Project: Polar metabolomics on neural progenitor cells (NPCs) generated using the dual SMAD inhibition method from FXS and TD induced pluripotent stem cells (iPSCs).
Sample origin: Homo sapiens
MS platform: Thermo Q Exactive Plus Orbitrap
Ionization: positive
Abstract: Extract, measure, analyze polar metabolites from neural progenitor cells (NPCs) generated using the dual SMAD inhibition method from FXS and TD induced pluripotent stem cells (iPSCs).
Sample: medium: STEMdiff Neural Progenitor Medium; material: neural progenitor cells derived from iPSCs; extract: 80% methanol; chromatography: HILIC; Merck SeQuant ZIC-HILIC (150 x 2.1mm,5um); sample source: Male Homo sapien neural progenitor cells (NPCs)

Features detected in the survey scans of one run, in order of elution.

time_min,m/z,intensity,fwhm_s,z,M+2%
2.34,388.254,5.0e5,9,-,-
2.34,695.093,3.7e5,10,-,-
2.34,430.264,3.6e5,7,-,-
2.34,783.814,3.0e5,10,-,-
2.34,665.743,2.5e5,6,-,-
2.34,827.172,2.0e5,6,-,-
2.34,782.604,1.7e5,16,-,-
2.34,742.536,1.5e5,13,-,-
2.36,813.683,5.3e5,24,-,-
2.36,708.425,5.2e5,17,-,-
2.36,768.470,4.8e5,11,3,-
2.36,709.769,3.9e5,11,3,-
2.36,739.788,3.5e5,13,-,-
2.36,89.060,2.9e5,11,-,-
2.36,695.762,2.7e5,7,-,-
2.36,780.551,2.0e5,17,-,-
2.39,370.225,4.8e5,7,-,-
2.39,724.527,2.0e5,9,-,-
2.39,109.101,1.5e5,20,-,-
2.39,149.096,1.5e5,13,-,-
2.41,283.175,5.1e5,7,-,-
2.44,302.196,6.1e5,4,-,-
2.44,105.070,6.0e5,7,-,-
2.44,85.029,5.9e5,6,-,-
2.44,281.138,5.2e5,7,-,-
2.44,342.171,5.0e5,7,-,-
2.44,403.122,3.9e5,6,-,-
2.44,192.159,3.6e5,6,-,-
2.44,196.097,3.6e5,7,-,-
2.44,132.081,3.5e5,7,-,-
2.44,425.104,2.8e5,6,-,-
2.44,330.191,2.7e5,6,-,-
2.44,188.092,2.6e5,6,-,-
2.44,370.203,2.6e5,6,-,-
2.44,118.065,2.6e5,14,-,-
2.44,324.148,2.5e5,6,-,-
2.44,448.180,2.3e5,10,-,-
2.44,203.107,1.9e5,7,-,-
2.44,403.232,1.9e5,188,-,-
2.44,99.044,1.7e5,6,-,-
